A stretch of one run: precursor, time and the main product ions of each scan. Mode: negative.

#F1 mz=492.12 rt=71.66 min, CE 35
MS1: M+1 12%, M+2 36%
m/z|Intensity
434.080|20
445.455|46
454.248|568
455.418|275
456.257|1000
457.391|23
474.092|26

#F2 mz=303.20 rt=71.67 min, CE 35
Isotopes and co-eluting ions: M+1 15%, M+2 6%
m/z|Intensity
285.214|1000

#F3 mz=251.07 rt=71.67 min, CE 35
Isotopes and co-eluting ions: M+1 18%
m/z|Intensity
93.014|31
97.093|119
108.941|39
125.032|153
149.167|37
161.030|103
171.104|47
182.847|52
190.846|65
192.915|98
195.078|280
203.158|35
207.200|394
209.194|651
213.063|129
214.873|1000
233.146|767
234.781|68
236.130|26

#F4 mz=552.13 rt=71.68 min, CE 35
m/z|Intensity
179.084|65
203.834|38
221.870|396
245.751|54
267.071|22
271.264|22
280.083|36
282.133|48
316.248|25
364.959|23
367.068|37
404.039|28
409.205|25
411.289|112
426.016|46
440.403|105
444.162|26
453.964|115
456.170|874
460.293|75
464.237|58
479.977|60
490.475|42
506.339|51
508.584|62
514.276|291
516.114|1000
516.731|35
528.612|26
534.492|93

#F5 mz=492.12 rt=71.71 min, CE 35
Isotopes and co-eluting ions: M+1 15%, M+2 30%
m/z|Intensity
445.516|100
446.385|44
448.194|27
453.085|39
454.168|458
455.218|323
456.235|1000
457.309|23

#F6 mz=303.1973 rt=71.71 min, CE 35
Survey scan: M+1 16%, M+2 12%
m/z|Intensity
285.225|1000

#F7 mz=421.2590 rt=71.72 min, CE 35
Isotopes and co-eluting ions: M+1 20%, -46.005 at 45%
m/z|Intensity
135.042|88
149.990|223
164.972|71
196.141|49
201.232|100
206.908|30
240.905|110
276.905|239
293.056|126
321.269|63
338.944|85
341.045|100
349.200|122
353.276|110
357.275|423
360.195|192
374.894|575
377.017|385
378.043|1000
381.702|55
383.258|98
383.964|72
385.388|184
386.315|185
391.117|71
392.084|153
392.901|54
394.313|76
402.909|340
404.334|80
415.063|107
416.421|68

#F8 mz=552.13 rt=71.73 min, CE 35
m/z|Intensity
203.979|199
219.804|31
220.881|83
221.963|730
267.312|57
270.937|23
272.827|31
281.926|38
287.128|26
295.825|33
325.137|57
338.063|46
371.834|78
381.186|35
382.342|53
425.046|49
441.431|41
448.390|29
454.439|176
456.316|1000
460.107|61
461.871|150
470.179|80
478.069|25
483.194|81
490.142|60
497.967|93
506.137|103
507.873|75
514.231|191
515.810|348
516.426|276
519.501|48
534.059|309
535.137|40
537.278|152

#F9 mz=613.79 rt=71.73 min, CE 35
m/z|Intensity
273.180|958
274.939|374
280.246|139
285.052|181
322.779|605
355.272|447
385.469|688
390.823|153
399.207|575
440.034|619
454.375|268
469.523|301
473.173|254
498.304|166
515.073|273
531.300|282
533.501|355
567.822|762
569.069|681
570.480|689
577.158|738
577.935|690
595.299|1000
596.359|452

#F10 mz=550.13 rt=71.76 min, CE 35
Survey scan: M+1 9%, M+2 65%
m/z|Intensity
166.839|26
178.067|42
201.819|155
217.260|23
219.911|772
220.894|23
257.917|48
277.878|73
279.867|33
320.909|85
330.106|31
377.902|22
405.716|58
408.415|34
438.253|86
440.157|37
442.347|22
454.287|1000
456.314|45
457.261|34
460.308|128
462.193|26
463.479|47
465.203|28
482.059|63
490.486|43
496.053|45
497.349|34
503.322|30
504.298|29
506.843|26
513.426|44
514.168|646
517.750|71
531.719|26
532.572|82

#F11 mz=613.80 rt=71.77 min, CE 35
m/z|Intensity
224.138|309
241.150|354
256.941|532
297.306|338
311.118|294
315.321|212
318.148|271
385.768|171
480.416|660
487.159|936
499.341|1000
504.314|287
509.665|314
511.471|895
531.530|198
536.079|136
539.457|828
540.406|271
541.216|473
553.586|205
566.961|171
568.190|419
569.211|979
570.883|391
578.289|544
595.659|773
596.421|199

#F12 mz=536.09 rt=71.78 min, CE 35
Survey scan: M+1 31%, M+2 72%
m/z|Intensity
165.987|43
178.020|65
220.166|37
243.854|32
246.152|34
279.783|160
284.057|32
285.845|40
294.366|24
297.063|69
301.968|110
334.863|42
338.417|36
369.122|25
375.984|42
380.123|103
390.128|33
405.974|72
428.239|55
441.203|43
442.154|32
446.283|158
449.798|59
460.325|42
462.256|54
464.309|62
475.096|73
482.280|69
484.300|140
489.882|195
492.424|25
498.249|198
499.240|253
500.172|1000
506.184|34
518.105|142

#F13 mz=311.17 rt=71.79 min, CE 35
m/z|Intensity
170.155|35
182.952|1000
183.989|194
184.963|40
197.097|112
198.008|48
212.216|32
215.037|42
231.259|37
233.218|23
239.140|67
240.160|21
247.201|263
249.263|230
253.168|30
265.099|58
267.087|225
268.059|161
283.177|64
293.269|880

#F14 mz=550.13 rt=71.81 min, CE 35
m/z|Intensity
178.083|22
201.951|243
219.858|602
233.194|31
249.034|41
258.071|49
258.796|21
284.747|61
286.167|37
322.160|28
328.108|61
337.763|39
359.049|34
379.363|42
386.215|25
392.099|21
406.279|31
447.802|32
454.203|836
459.969|42
474.360|67
478.371|213
493.711|59
495.976|47
500.558|23
501.889|27
506.522|91
512.465|24
513.383|184
514.293|1000
532.140|118
532.963|146
535.755|28
545.208|35

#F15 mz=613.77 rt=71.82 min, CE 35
m/z|Intensity
293.946|113
329.080|333
334.745|101
343.695|72
400.189|582
476.766|113
495.031|108
501.057|66
510.128|102
511.600|304
512.352|222
517.383|127
537.739|78
539.767|170
549.574|84
551.384|168
556.223|114
561.550|145
567.785|305
569.564|426
574.976|177
577.379|142
578.159|55
586.258|121
595.118|550
596.409|1000

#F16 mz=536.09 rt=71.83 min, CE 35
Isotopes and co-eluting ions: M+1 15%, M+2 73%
m/z|Intensity
220.970|51
230.053|31
230.803|27
256.793|32
257.971|62
270.874|32
273.018|28
279.915|50
287.997|29
301.981|22
307.843|35
316.055|58
412.248|30
420.210|51
428.397|76
435.278|21
446.202|31
455.886|123
457.278|64
460.379|21
464.362|38
482.345|23
489.820|246
490.850|45
498.389|233
500.053|1000
518.170|56
526.614|63

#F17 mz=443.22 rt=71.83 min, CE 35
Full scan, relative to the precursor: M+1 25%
m/z|Intensity
140.912|67
178.936|93
182.776|213
219.267|64
227.270|82
233.186|53
259.779|56
261.305|138
267.011|68
281.062|105
295.054|125
297.184|180
298.039|82
329.187|52
333.157|106
353.123|286
357.199|82
359.032|46
360.304|114
365.213|108
367.282|118
383.251|162
384.284|154
385.074|45
387.155|58
396.978|428
399.240|267
400.315|117
401.267|364
406.264|745
407.466|1000
408.247|639
415.235|134
424.372|215
425.178|498
426.045|167

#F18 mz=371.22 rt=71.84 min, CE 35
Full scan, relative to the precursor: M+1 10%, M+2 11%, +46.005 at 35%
m/z|Intensity
152.822|20
182.972|32
186.950|35
259.287|39
293.311|35
325.026|67
327.258|91
335.325|47
337.389|43
343.156|45
353.249|1000
354.145|28
355.227|28

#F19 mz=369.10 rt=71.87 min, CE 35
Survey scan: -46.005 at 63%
m/z|Intensity
321.062|26
323.209|1000
325.207|91
351.107|242

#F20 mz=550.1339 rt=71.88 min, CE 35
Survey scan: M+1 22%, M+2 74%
m/z|Intensity
166.925|55
201.914|95
202.852|21
219.888|677
243.923|44
258.013|24
259.023|24
279.924|55
314.034|60
357.690|35
396.003|37
400.330|27
405.034|26
408.016|60
424.219|24
432.075|51
454.351|1000
460.220|113
462.158|29
477.484|49
489.877|24
496.059|60
499.528|25
503.756|37
505.709|29
512.193|135
513.149|56
514.032|606
528.315|80
531.465|135

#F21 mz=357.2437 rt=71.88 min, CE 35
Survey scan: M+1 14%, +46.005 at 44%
m/z|Intensity
184.907|28
215.091|20
245.188|29
269.187|30
271.233|85
285.820|54
295.315|23
297.120|31
299.239|28
311.192|43
313.231|53
323.381|71
339.326|1000
341.402|160

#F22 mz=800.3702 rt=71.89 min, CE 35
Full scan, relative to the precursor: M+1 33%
m/z|Intensity
415.312|50
433.151|70
454.520|96
455.220|58
456.446|77
469.945|69
476.489|897
508.813|38
518.483|468
560.193|436
580.016|61
602.537|214
620.427|1000
640.854|28
739.676|116
751.701|42
756.470|231
764.125|33
769.984|104
771.072|72
782.189|63

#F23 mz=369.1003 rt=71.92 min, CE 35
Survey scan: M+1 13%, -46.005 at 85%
m/z|Intensity
145.059|25
281.222|28
308.822|31
311.027|40
323.159|1000
324.922|23
327.009|27
350.190|31
351.266|183

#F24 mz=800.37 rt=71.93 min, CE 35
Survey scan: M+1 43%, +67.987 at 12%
m/z|Intensity
279.317|193
280.167|27
322.174|101
415.392|146
426.219|25
433.174|49
455.912|31
469.465|52
470.175|96
476.416|1000
488.243|22
518.361|157
560.466|41
602.460|266
620.529|776
737.523|41
754.030|65
756.591|31
763.225|80
764.361|64
781.828|72
782.641|46

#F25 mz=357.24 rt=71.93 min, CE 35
m/z|Intensity
243.302|26
285.188|38
311.145|26
313.250|50
337.186|28
339.318|1000
340.132|39
341.250|174

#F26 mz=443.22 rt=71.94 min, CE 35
m/z|Intensity
160.960|46
187.158|99
199.191|114
204.087|74
219.048|40
225.175|91
227.264|44
275.295|47
289.034|119
293.113|153
309.315|67
311.268|62
316.112|55
321.347|51
334.799|41
337.393|100
347.303|87
353.169|522
355.297|134
362.180|55
364.743|170
365.451|55
370.972|111
383.300|300
384.675|53
387.447|161
388.924|100
397.136|95
399.303|168
401.246|342
405.730|167
407.113|1000
408.211|525
415.086|100
424.288|199
425.196|427

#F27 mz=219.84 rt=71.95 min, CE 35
m/z|Intensity
75.010|208
147.026|178
147.994|275
161.908|448
164.148|101
165.958|66
173.033|183
175.075|421
177.079|360
183.127|93
183.996|93
202.821|1000
204.952|205

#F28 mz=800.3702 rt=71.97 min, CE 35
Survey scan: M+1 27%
m/z|Intensity
279.272|459
322.183|68
415.038|32
455.185|107
456.327|63
464.362|20
469.400|20
470.532|23
476.388|581
495.434|44
518.576|120
560.326|28
602.369|226
616.019|68
620.437|1000
639.902|50
656.269|58
686.330|72
727.895|58
728.805|20
737.635|31
753.782|110
762.585|24
764.738|46
767.050|108
768.626|79
781.501|24
782.304|34

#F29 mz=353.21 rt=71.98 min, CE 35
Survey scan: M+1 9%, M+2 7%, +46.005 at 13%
m/z|Intensity
243.113|21
259.252|68
277.314|20
290.984|36
295.160|49
306.875|25
309.142|58
314.990|23
316.178|31
317.116|31
318.271|24
319.331|25
324.994|62
335.317|1000
336.330|56
337.287|195

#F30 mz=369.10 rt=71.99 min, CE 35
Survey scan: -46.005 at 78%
m/z|Intensity
307.204|23
323.156|1000
325.072|63
350.358|78
351.336|152
353.322|22

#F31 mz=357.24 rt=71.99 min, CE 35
m/z|Intensity
231.157|28
243.189|21
270.951|31
285.168|40
311.273|57
312.874|53
322.093|24
323.241|151
339.273|1000
341.347|194

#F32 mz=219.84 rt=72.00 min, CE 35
m/z|Intensity
148.846|23
157.103|34
201.132|199
201.926|1000

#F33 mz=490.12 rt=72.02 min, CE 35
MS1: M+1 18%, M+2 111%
m/z|Intensity
443.937|30
452.141|27
454.195|1000
455.076|29
471.741|23

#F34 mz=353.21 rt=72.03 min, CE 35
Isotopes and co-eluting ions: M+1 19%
m/z|Intensity
259.299|84
295.051|26
307.136|61
309.107|43
315.998|28
317.094|33
333.392|22
335.380|1000
336.310|50
337.315|177

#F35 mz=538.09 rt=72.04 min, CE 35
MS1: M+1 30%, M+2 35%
m/z|Intensity
229.861|122
237.943|68
241.291|78
244.883|84
253.008|181
259.970|142
288.234|48
295.014|61
307.845|46
310.062|69
312.206|63
329.049|66
333.246|686
358.145|99
384.947|51
413.879|89
430.035|181
432.236|108
442.164|83
445.428|57
448.395|170
449.258|72
462.109|51
462.876|87
464.194|128
481.371|107
491.418|233
493.407|99
494.214|93
494.816|180
500.222|647
502.094|1000
520.263|399
521.234|49
523.907|68
532.700|54

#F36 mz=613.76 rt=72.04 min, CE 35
m/z|Intensity
261.255|128
312.120|116
346.130|278
357.407|104
394.925|417
407.264|129
414.281|289
427.730|358
433.518|528
470.515|180
491.430|340
519.033|128
523.678|141
525.397|258
528.234|285
529.382|387
530.925|836
537.072|826
538.223|947
541.391|302
551.336|141
567.061|713
568.298|1000
569.299|140
570.580|158
576.680|748
577.475|537
579.910|585
581.196|390
595.010|541
595.740|144
599.110|153

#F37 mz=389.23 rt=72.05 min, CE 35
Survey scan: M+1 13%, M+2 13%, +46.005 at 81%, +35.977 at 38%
m/z|Intensity
157.036|99
159.051|138
162.801|32
166.170|35
171.194|74
185.234|23
188.921|23
199.224|73
201.211|31
203.254|50
219.254|71
233.240|253
241.222|25
257.192|142
261.136|121
275.165|49
288.098|48
288.786|43
299.061|35
303.327|129
315.359|36
321.096|69
323.334|35
327.361|83
329.271|87
331.123|38
341.077|47
343.032|73
345.093|25
347.353|50
353.343|307
357.058|34
361.775|23
371.275|1000
373.127|38
374.104|23

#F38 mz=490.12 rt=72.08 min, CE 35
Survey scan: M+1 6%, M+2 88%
m/z|Intensity
452.264|31
454.183|1000
455.242|42

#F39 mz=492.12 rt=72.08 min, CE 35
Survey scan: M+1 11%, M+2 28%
m/z|Intensity
445.375|76
446.529|23
454.225|561
455.252|228
456.207|1000
457.320|25

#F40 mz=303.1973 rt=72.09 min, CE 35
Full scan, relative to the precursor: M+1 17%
m/z|Intensity
285.215|1000
287.279|25

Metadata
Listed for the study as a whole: food metagenome, blank sample
Acquired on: LTQ-FT (Thermo Fisher Scientific)
Sample: organism: food metagenome; food: Liquid milk
Project: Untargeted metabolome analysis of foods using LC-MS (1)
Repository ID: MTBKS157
